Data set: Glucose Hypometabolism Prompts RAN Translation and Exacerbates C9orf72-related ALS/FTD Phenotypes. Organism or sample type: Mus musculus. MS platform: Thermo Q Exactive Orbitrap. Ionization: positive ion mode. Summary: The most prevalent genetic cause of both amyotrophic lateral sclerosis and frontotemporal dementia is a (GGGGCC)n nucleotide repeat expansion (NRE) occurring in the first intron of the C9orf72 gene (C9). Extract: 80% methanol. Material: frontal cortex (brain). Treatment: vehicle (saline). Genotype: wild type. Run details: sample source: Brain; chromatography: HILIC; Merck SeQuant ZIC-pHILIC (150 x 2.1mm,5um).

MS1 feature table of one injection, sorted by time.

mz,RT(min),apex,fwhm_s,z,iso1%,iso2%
399.233,10.62,2.2e4,6,-,-,-
298.096,10.64,8.7e4,13,-,-,-
120.102,10.64,7.4e4,17,-,-,-
217.060,10.64,6.9e4,12,-,-,-
213.123,10.64,5.7e4,16,-,-,-
164.143,10.64,5.7e4,23,-,-,-
646.173,10.64,5.6e4,5,-,-,-
578.114,10.64,5.4e4,10,-,-,-
125.107,10.64,4.0e4,10,-,-,-
130.122,10.64,2.7e4,16,-,-,-
229.227,10.66,1.9e5,468,-,-,-
234.076,10.66,1.4e5,16,-,-,-
453.099,10.66,1.4e5,9,-,-,-
90.091,10.66,1.0e5,22,-,-,-
318.176,10.66,8.5e4,12,-,-,-
294.039,10.66,8.1e4,10,-,-,-
206.077,10.66,7.4e4,22,-,-,-
128.081,10.66,6.6e4,18,-,-,-
165.113,10.66,5.2e4,13,-,-,-
233.149,10.66,4.6e4,9,-,-,-
123.091,10.66,4.5e4,21,-,-,-
250.050,10.66,4.2e4,10,-,-,-
127.050,10.66,3.8e4,17,-,-,-
181.097,10.66,3.8e4,10,-,-,-
106.046,10.66,3.6e4,9,-,-,-
134.071,10.66,3.5e4,16,-,-,-
227.060,10.66,3.4e4,19,-,-,-
157.133,10.66,3.4e4,13,-,-,-
360.139,10.66,3.2e4,10,-,-,-
88.112,10.66,3.2e4,16,-,-,-
276.165,10.66,1.9e4,6,-,-,-
231.064,10.68,1.6e5,9,-,-,-
260.026,10.68,1.2e5,10,-,-,-
250.092,10.68,1.2e5,13,-,-,-
402.142,10.68,9.4e4,18,-,-,-
162.112,10.68,8.2e4,25,-,-,-
270.107,10.68,7.1e4,9,-,-,-
152.070,10.68,6.9e4,22,-,-,-
205.060,10.68,4.5e4,9,-,-,-
193.143,10.68,4.4e4,17,-,-,-
170.081,10.68,4.3e4,11,-,-,-
191.040,10.68,3.3e4,9,-,-,-
316.149,10.68,3.2e4,9,-,-,-
187.107,10.68,3.0e4,10,-,-,-
303.050,10.70,9.4e4,5,-,-,-
389.176,10.70,6.6e4,7,-,-,-
169.985,10.70,6.4e4,23,-,-,-
210.112,10.70,5.6e4,12,-,-,-
184.027,10.70,5.6e4,7,-,-,-
155.042,10.70,5.2e4,16,-,-,-
350.119,10.70,4.7e4,18,-,-,-
305.048,10.70,4.3e4,5,-,-,-
160.096,10.70,4.1e4,19,-,-,-
126.091,10.70,4.0e4,17,-,-,-
456.183,10.70,4.0e4,7,-,-,-
100.112,10.70,3.8e4,22,-,-,-
207.076,10.70,3.7e4,6,-,-,-
141.102,10.70,3.4e4,12,-,-,-
330.072,10.70,3.3e4,6,-,-,-
139.122,10.70,3.0e4,10,-,-,-
96.063,10.70,2.9e4,25,-,-,-
225.071,10.70,2.7e4,11,-,-,-
263.110,10.73,2.0e5,7,-,-,-
179.129,10.73,1.0e5,6,-,-,-
164.091,10.73,9.3e4,13,-,-,-
260.134,10.73,7.3e4,8,-,-,-
536.163,10.73,7.2e4,13,-,-,-
473.118,10.73,6.5e4,11,-,-,-
214.058,10.73,6.3e4,6,-,-,-
228.195,10.73,5.0e4,17,-,-,-
279.118,10.73,4.8e4,17,-,-,-
452.215,10.75,2.8e5,10,1,27,-
157.073,10.75,2.6e5,11,-,-,-
88.039,10.75,2.3e5,10,-,-,-
163.053,10.75,2.2e5,30,-,-,-
309.128,10.75,1.9e5,17,-,-,-
268.103,10.75,1.7e5,23,-,-,-
252.107,10.75,1.6e5,11,-,-,-
350.100,10.75,1.4e5,10,-,-,-
563.124,10.75,1.2e5,7,-,-,-
389.344,10.75,9.9e4,27,-,-,-
186.123,10.75,9.3e4,27,-,-,-
270.147,10.75,8.7e4,17,-,-,-
370.171,10.75,7.4e4,8,-,-,-
214.098,10.75,7.4e4,16,-,-,-
132.065,10.75,7.0e4,18,-,-,-
167.081,10.75,6.7e4,24,-,-,-
143.081,10.75,6.3e4,28,-,-,-
207.158,10.75,6.0e4,5,-,-,-
320.090,10.75,5.7e4,5,-,-,-
121.068,10.75,5.5e4,5,-,-,-
585.106,10.75,5.4e4,5,-,-,-
153.065,10.75,5.2e4,23,-,-,-
180.113,10.75,5.1e4,5,-,-,-
262.141,10.75,3.1e4,11,-,-,-
113.071,10.77,1.9e5,12,-,-,-
504.023,10.77,1.3e5,8,-,-,-
200.102,10.77,1.3e5,8,-,-,-
239.138,10.77,8.8e4,17,-,-,-
177.100,10.77,8.8e4,8,-,-,-
190.107,10.77,8.7e4,18,-,-,-
392.032,10.77,6.2e4,12,-,-,-
451.046,10.77,4.9e4,8,-,-,-
128.045,10.77,4.9e4,6,-,-,-
204.122,10.77,4.9e4,6,-,-,-
495.065,10.77,4.8e4,5,-,-,-
213.093,10.77,4.8e4,33,-,-,-
97.027,10.77,4.6e4,11,-,-,-
230.230,10.77,3.2e4,16,-,-,-
711.066,10.79,9.4e4,5,-,-,-
112.112,10.79,6.7e4,14,-,-,-
156.138,10.79,6.0e4,5,-,-,-
304.174,10.79,5.8e4,7,-,-,-
530.020,10.79,4.8e4,10,-,-,-
452.042,10.81,3.0e5,12,-,-,-
424.194,10.81,2.5e5,8,-,-,-
194.048,10.81,1.8e5,12,-,-,-
588.190,10.81,1.5e5,7,-,-,-
717.111,10.81,1.4e5,14,-,-,-
241.226,10.81,1.0e5,34,-,-,-
172.152,10.81,9.3e4,27,-,-,-
98.983,10.83,1.9e5,5,-,-,-
184.041,10.83,1.1e5,12,-,-,-
386.025,10.83,7.5e4,12,-,-,-
140.010,10.84,2.1e5,14,-,-,-
553.116,10.84,1.7e5,12,-,-,-
399.128,10.84,1.4e5,8,-,-,-
325.105,10.84,1.1e5,10,-,-,-
122.027,10.84,8.5e4,17,-,-,-
352.062,10.84,4.3e4,5,-,-,-
71.072,10.84,3.7e4,11,-,-,-
98.983,10.86,2.7e5,11,-,-,-
199.180,10.86,1.2e5,25,-,-,-
77.235,10.86,4.9e4,7,-,-,-
77.235,10.86,2.7e4,10,-,-,-
878.195,10.88,1.9e5,11,-,-,-
87.016,10.88,1.9e5,13,-,-,-
218.113,10.88,1.7e5,19,-,-,-
351.077,10.90,1.1e5,14,-,-,-
541.145,10.90,1.0e5,13,-,-,-
425.042,10.90,4.4e4,18,-,-,-
122.060,10.90,3.7e4,23,-,-,-
427.104,10.92,3.5e5,11,-,-,-
184.102,10.92,1.3e5,12,-,-,-
184.093,10.92,1.1e5,17,-,-,-
138.054,10.92,7.2e4,37,-,-,-
213.123,10.94,4.7e4,14,-,-,-
339.107,10.96,1.3e5,8,-,-,-
248.169,10.96,9.6e4,12,-,-,-
136.075,10.96,7.6e4,13,-,-,-
146.081,10.96,7.2e4,8,-,-,-
290.268,10.96,7.0e4,22,-,-,-
415.193,10.96,6.8e4,5,-,-,-
104.072,10.96,6.6e4,7,-,-,-
315.141,10.96,6.5e4,12,-,-,-
124.112,10.96,5.8e4,6,-,-,-
97.076,10.96,3.4e4,14,-,-,-
215.102,10.98,2.3e5,13,-,-,-
219.097,10.98,2.2e5,11,-,-,-
233.125,10.98,9.9e4,10,-,-,-
210.111,10.98,5.9e4,10,-,-,-
173.128,10.98,5.7e4,10,-,-,-
138.091,10.98,3.2e4,12,-,-,-
108.068,10.98,2.3e4,11,-,-,-
156.042,11.00,2.6e5,13,-,-,-
336.138,11.00,2.3e5,12,-,-,-
677.133,11.00,1.1e5,8,-,-,-
400.243,11.00,6.8e4,24,-,-,-
168.065,11.00,6.5e4,5,-,-,-
380.111,11.00,5.9e4,10,-,-,-
112.075,11.00,5.8e4,13,-,-,-
169.097,11.00,5.1e4,11,-,-,-
117.065,11.00,5.1e4,10,-,-,-
120.055,11.00,4.9e4,13,-,-,-
175.082,11.02,2.8e5,10,-,-,-
76.021,11.02,1.2e5,5,-,-,-
198.075,11.02,1.2e5,10,-,-,-
155.117,11.02,6.8e4,13,-,-,-
186.184,11.02,6.2e4,13,-,-,-
186.033,11.02,5.1e4,10,-,-,-
241.153,11.02,4.4e4,14,-,-,-
76.020,11.02,4.0e4,15,-,-,-
227.060,11.02,2.7e4,10,-,-,-
160.096,11.02,2.5e4,8,-,-,-
290.079,11.04,3.4e5,17,-,-,-
962.232,11.04,8.1e4,8,-,-,-
400.146,11.04,5.9e4,15,-,-,-
136.112,11.04,5.3e4,13,-,-,-
77.021,11.06,2.3e5,14,-,-,-
162.021,11.06,2.0e5,12,-,-,-
239.138,11.06,8.4e4,19,-,-,-
490.224,11.06,6.4e4,10,-,-,-
798.237,11.06,6.4e4,7,-,-,-
186.123,11.06,6.1e4,13,-,-,-
165.113,11.06,5.6e4,7,-,-,-
383.216,11.06,4.7e4,7,-,-,-
77.272,11.06,2.4e4,8,-,-,-
130.122,11.06,2.1e4,6,-,-,-
90.091,11.08,1.2e5,13,-,-,-
245.058,11.08,1.1e5,12,-,-,-
